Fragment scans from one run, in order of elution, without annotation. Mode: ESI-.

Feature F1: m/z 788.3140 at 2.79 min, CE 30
144.870 (26)
676.130 (9)
693.274 (4)
702.341 (22)
738.327 (100)
738.370 (4)
738.394 (4)
750.176 (7)
750.218 (13)
752.203 (22)

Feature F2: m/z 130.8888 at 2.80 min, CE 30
130.890 (100)

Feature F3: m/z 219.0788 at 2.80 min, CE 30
79.957 (29)
122.977 (24)
152.926 (100)
178.904 (14)
180.920 (22)
182.937 (44)

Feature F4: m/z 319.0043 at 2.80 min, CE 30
138.988 (24)
176.980 (28)
257.956 (100)

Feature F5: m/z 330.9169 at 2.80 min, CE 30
240.913 (3)
258.920 (100)

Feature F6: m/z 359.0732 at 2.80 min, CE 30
59.014 (66)
112.043 (24)
197.003 (81)
217.006 (68)
279.113 (96)
302.927 (100)

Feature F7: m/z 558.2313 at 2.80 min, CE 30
140.917 (2)
197.956 (3)
283.258 (28)
342.146 (3)
462.310 (3)
508.339 (49)
508.386 (3)
520.244 (12)
522.256 (100)

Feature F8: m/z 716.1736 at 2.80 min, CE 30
409.309 (22)
411.332 (2)
576.197 (3)
583.354 (8)
628.419 (92)
630.432 (14)
630.454 (4)
638.197 (5)
666.438 (14)
673.142 (7)
678.407 (14)
680.189 (3)
680.214 (7)
716.171 (100)

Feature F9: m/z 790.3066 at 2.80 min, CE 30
144.869 (10)
146.867 (61)
294.020 (2)
583.362 (3)
702.347 (22)
704.355 (10)
731.249 (6)
738.314 (47)
740.320 (100)
752.207 (16)
754.198 (13)

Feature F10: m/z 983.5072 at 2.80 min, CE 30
397.130 (1)
947.558 (4)
983.514 (100)

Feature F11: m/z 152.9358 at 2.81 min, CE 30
59.015 (100)

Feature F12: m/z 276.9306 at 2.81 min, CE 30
43.003 (6)
240.912 (59)
258.920 (100)

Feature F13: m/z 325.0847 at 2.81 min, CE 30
59.012 (22)
173.073 (100)
201.067 (40)

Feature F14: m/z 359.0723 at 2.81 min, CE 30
201.020 (48)
217.001 (100)
258.914 (36)
279.109 (38)
323.098 (81)

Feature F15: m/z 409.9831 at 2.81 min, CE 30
92.933 (45)
125.950 (31)
140.981 (28)
142.971 (100)
144.967 (11)
193.984 (52)
194.027 (19)
195.970 (72)
374.204 (18)

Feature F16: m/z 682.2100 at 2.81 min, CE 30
366.322 (32)
409.310 (25)
410.314 (32)
411.311 (39)
518.189 (23)
546.171 (53)
547.179 (28)
548.182 (22)
562.175 (9)
578.203 (100)
585.376 (15)
590.159 (60)
622.188 (10)
629.416 (17)
630.416 (73)
630.435 (66)
632.221 (10)
682.210 (9)

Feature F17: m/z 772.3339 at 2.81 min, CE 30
128.892 (15)
686.363 (100)
722.358 (10)
736.282 (4)
736.335 (4)

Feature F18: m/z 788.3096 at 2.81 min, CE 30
144.868 (62)
676.118 (30)
702.304 (6)
702.350 (30)
738.302 (99)
738.327 (65)
750.192 (81)
750.220 (19)
752.208 (100)
788.308 (13)

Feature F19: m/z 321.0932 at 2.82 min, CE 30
47.000 (7)
181.101 (100)

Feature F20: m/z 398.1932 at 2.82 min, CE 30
43.021 (16)
197.967 (26)
362.206 (100)

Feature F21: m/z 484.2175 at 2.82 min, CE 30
180.068 (3)
208.133 (4)
362.242 (9)
446.823 (7)
448.244 (100)

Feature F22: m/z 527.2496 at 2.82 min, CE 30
225.006 (1)
527.251 (100)

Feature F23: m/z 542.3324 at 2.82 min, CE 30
224.070 (3)
492.344 (100)
506.184 (6)
527.234 (9)
527.255 (27)

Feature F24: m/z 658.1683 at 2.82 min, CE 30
502.200 (1)
518.180 (3)
519.175 (2)
520.193 (2)
546.180 (19)
547.157 (1)
547.183 (1)
548.182 (2)
562.171 (1)
578.201 (15)
578.257 (1)
590.165 (17)
622.199 (11)
658.168 (100)

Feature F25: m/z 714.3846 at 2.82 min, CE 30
218.113 (3)
409.310 (21)
583.364 (3)
626.388 (4)
628.415 (100)
664.428 (3)
678.400 (6)

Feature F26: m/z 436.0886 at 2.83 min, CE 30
78.958 (12)
122.004 (2)
140.013 (20)
152.995 (3)
196.038 (100)
239.235 (37)
336.075 (11)
375.237 (22)

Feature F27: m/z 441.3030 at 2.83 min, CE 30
142.972 (5)
436.280 (16)
441.305 (100)

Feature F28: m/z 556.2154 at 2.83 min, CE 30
281.241 (41)
506.309 (100)
520.247 (73)

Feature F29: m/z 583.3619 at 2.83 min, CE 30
124.043 (42)
172.999 (100)

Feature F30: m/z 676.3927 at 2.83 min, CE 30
363.300 (22)
407.286 (29)
552.311 (33)
562.133 (27)
581.341 (55)
596.184 (21)
626.399 (64)
626.424 (21)
638.162 (100)
640.135 (21)
640.157 (14)
640.177 (89)

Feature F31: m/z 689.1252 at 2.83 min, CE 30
550.162 (22)
609.156 (96)
653.145 (100)
689.126 (100)

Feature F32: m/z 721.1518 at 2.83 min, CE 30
685.168 (100)
685.195 (40)

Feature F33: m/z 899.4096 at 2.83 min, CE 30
863.417 (52)
899.401 (100)

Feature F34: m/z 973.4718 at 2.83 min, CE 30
875.045 (4)
877.406 (3)
879.413 (2)
893.027 (4)
937.495 (4)
973.474 (100)

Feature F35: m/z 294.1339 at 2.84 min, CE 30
140.034 (100)

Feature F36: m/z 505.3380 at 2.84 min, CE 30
152.991 (2)
163.028 (3)
267.274 (7)
403.261 (5)
436.283 (11)
505.336 (100)

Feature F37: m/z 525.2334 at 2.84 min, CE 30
256.242 (6)
475.354 (4)
505.322 (8)
525.236 (100)

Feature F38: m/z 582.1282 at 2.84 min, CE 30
124.040 (100)
129.012 (68)
172.999 (49)
283.260 (63)
307.273 (79)
408.122 (76)
508.326 (67)

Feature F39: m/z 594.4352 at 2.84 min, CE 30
173.125 (38)
354.998 (55)
438.289 (31)
520.309 (33)
520.336 (100)
520.364 (100)

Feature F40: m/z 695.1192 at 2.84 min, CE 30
70.947 (5)
132.888 (18)
140.975 (15)
327.238 (34)
489.476 (28)
542.491 (15)
607.246 (8)
607.288 (97)
643.299 (16)
659.181 (16)
695.116 (100)

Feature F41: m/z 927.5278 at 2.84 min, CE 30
927.431 (18)
927.484 (29)
927.524 (100)
927.552 (79)

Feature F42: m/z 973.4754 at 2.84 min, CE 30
973.419 (2)
973.475 (100)
973.561 (14)

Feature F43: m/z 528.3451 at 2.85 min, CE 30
331.243 (70)
331.272 (70)
349.279 (100)
490.332 (51)

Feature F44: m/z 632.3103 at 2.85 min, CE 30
218.104 (2)
283.241 (5)
327.233 (65)
501.281 (5)
546.343 (100)
596.337 (5)

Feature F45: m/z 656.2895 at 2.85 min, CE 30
92.925 (40)
94.926 (100)
130.885 (17)
132.886 (11)
283.239 (33)
310.045 (51)
327.229 (18)
327.247 (9)
546.337 (74)
606.275 (18)
606.363 (24)
620.268 (55)

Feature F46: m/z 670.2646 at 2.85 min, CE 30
108.899 (100)
327.225 (69)

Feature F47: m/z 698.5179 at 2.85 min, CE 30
130.886 (3)
670.519 (2)
698.524 (100)

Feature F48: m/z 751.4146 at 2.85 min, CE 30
303.225 (7)
715.437 (100)
751.412 (12)

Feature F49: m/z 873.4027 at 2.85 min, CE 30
873.366 (100)
873.409 (68)
873.441 (16)
873.462 (24)
873.572 (16)

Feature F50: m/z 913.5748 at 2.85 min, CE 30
913.452 (6)
913.514 (4)
913.582 (100)

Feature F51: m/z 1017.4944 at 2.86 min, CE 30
921.490 (1)
921.512 (2)
981.482 (5)
1017.503 (100)

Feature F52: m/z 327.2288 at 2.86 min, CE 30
70.948 (100)

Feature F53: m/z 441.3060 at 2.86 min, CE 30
116.067 (14)
229.154 (52)
441.302 (100)

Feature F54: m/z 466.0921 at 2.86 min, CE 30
94.028 (10)
104.031 (9)
112.041 (14)
144.973 (13)
195.985 (12)
219.072 (24)
226.078 (16)
250.967 (14)
269.270 (11)
275.056 (7)
279.100 (41)
307.043 (15)
343.219 (20)
357.223 (55)
368.242 (12)
400.242 (69)
405.269 (17)
430.258 (100)

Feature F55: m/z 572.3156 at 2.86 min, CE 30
72.993 (4)
144.963 (4)
218.110 (13)
236.100 (14)
297.278 (8)
301.193 (4)
301.214 (90)
302.212 (2)
303.230 (23)
520.305 (10)
520.325 (22)
520.345 (8)
520.373 (3)
522.391 (100)
534.321 (11)
536.224 (6)
536.256 (6)

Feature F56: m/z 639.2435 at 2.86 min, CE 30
130.893 (1)
595.198 (1)
595.221 (2)
639.245 (100)

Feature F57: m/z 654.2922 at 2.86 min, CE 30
92.927 (100)
130.889 (2)
144.873 (2)
146.874 (3)
327.225 (6)
604.295 (55)

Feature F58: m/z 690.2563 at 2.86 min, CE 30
128.891 (26)
604.285 (100)
604.328 (3)
640.266 (8)

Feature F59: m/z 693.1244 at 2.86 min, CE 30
130.889 (24)
131.889 (6)
553.123 (7)
555.143 (9)
581.122 (5)
581.144 (5)
581.173 (11)
598.193 (4)
605.294 (54)
607.272 (17)
607.295 (31)
611.170 (12)
613.158 (3)
640.278 (5)
643.262 (11)
657.151 (32)
657.251 (4)
693.129 (100)

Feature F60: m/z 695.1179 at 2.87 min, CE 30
131.890 (3)
132.887 (11)
144.967 (3)
193.970 (2)
392.974 (6)
489.516 (6)
516.990 (6)
581.140 (5)
600.193 (3)
605.294 (15)
606.298 (5)
607.269 (5)
607.285 (29)
609.300 (20)
657.184 (7)
657.202 (5)
659.145 (7)
695.126 (100)

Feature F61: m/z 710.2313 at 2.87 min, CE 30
142.971 (6)
144.869 (3)
146.860 (22)
148.862 (74)
313.026 (22)
620.263 (30)
622.233 (6)
622.248 (18)
624.273 (6)
658.212 (37)
658.243 (44)
658.278 (19)
660.215 (84)
660.389 (100)
660.447 (6)
695.135 (13)

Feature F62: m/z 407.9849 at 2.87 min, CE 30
140.971 (47)
158.084 (100)

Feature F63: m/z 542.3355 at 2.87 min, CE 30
224.066 (2)
490.323 (3)
492.342 (100)

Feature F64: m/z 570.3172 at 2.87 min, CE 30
218.106 (5)
236.114 (3)
257.227 (11)
301.213 (100)
301.294 (3)
354.998 (6)
475.268 (4)
520.323 (28)
520.358 (8)
522.271 (3)

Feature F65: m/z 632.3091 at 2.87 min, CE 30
218.101 (2)
283.240 (6)
327.232 (50)
501.282 (4)
546.341 (100)
596.340 (2)

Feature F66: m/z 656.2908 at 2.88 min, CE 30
72.942 (3)
92.927 (21)
94.924 (95)
140.982 (13)
148.859 (17)
220.952 (11)
310.025 (13)
327.214 (6)
327.227 (32)
475.157 (23)
546.331 (100)
604.300 (88)
606.297 (18)
620.246 (53)

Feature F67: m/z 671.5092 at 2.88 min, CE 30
140.010 (1)
671.512 (100)

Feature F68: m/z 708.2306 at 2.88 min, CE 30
144.869 (5)
146.866 (100)
310.042 (7)
312.032 (8)
613.185 (4)
620.253 (23)
620.290 (2)
622.255 (12)
649.165 (3)
656.230 (14)
656.267 (6)
658.238 (50)
658.285 (2)
671.522 (17)

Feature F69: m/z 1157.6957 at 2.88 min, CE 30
501.286 (2)
546.343 (19)
596.333 (100)
596.380 (3)
1107.689 (5)
1107.726 (6)
1157.704 (24)

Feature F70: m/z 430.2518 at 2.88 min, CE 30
130.089 (19)
143.119 (6)
155.124 (2)
223.939 (7)
225.036 (10)
227.078 (5)
242.196 (19)
368.258 (36)
400.250 (100)

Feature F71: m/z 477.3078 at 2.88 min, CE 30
78.959 (2)
152.993 (7)
237.057 (5)
237.071 (4)
281.242 (6)
375.227 (7)
393.240 (10)
400.252 (8)
411.172 (3)
441.221 (7)
441.309 (43)
477.314 (100)

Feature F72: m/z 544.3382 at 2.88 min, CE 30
258.096 (8)
275.203 (8)
405.270 (3)
492.343 (100)
494.306 (4)
494.362 (97)

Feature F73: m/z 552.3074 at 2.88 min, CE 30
125.949 (4)
142.969 (9)
144.972 (3)
218.102 (14)
236.115 (10)
277.221 (7)
283.231 (3)
283.262 (84)
327.228 (24)
349.264 (18)
355.975 (5)
356.981 (18)
457.322 (2)
464.983 (6)
492.355 (9)
494.367 (6)
502.282 (9)
502.367 (100)

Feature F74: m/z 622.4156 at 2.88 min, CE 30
59.014 (12)
140.975 (6)
218.105 (14)
219.100 (5)
236.118 (7)
283.243 (24)
284.247 (10)
285.242 (16)
327.228 (67)
328.235 (67)
329.242 (100)
353.248 (11)
354.992 (5)
436.473 (5)
536.284 (3)
547.335 (11)
548.347 (94)
548.377 (14)

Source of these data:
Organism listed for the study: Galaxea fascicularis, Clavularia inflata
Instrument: ABI Sciex 6600 TripleTOF
Method: HILIC, negative mode
Material: whole coral holobiont
Treatment: heat stress (33 °C)
Time: 72 h
Run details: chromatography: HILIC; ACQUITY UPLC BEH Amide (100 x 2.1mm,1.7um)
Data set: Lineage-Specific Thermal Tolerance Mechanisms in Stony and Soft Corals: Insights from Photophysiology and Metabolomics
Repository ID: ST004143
